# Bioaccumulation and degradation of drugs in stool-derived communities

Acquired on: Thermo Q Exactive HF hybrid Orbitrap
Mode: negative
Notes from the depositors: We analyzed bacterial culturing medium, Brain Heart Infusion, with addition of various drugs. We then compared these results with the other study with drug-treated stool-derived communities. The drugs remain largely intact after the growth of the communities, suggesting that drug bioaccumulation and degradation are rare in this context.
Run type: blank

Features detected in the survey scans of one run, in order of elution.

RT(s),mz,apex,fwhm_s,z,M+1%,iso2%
225,159.0851,2.0e4,2,-,-,-
225,71.0129,1.9e4,1,-,-,-
225,140.9854,1.3e5,4,-,-,-
225,175.0018,1.9e4,2,-,-,-
225,222.9996,2.6e4,1,-,-,-
225,160.8414,1.9e5,12,-,-,-
225,102.9560,1.2e5,11,-,-,-
225,164.8355,6.2e4,9,-,-,-
226,129.9750,1.7e5,42,-,-,-
226,277.1844,4.4e4,7,-,-,-
226,119.9462,1.4e5,10,-,-,-
226,135.9703,8.2e4,11,-,-,-
226,159.9648,2.1e4,2,-,-,-
226,130.9358,2.2e4,3,-,-,-
226,395.0349,2.0e4,3,-,-,-
226,61.9962,3.2e4,14,-,-,-
227,285.0003,2.7e4,1,-,-,-
227,249.0193,2.2e4,3,-,-,-
227,222.9835,2.0e4,4,-,-,-
227,192.0226,1.3e5,26,-,-,-
227,299.9192,2.1e5,21,-,-,-
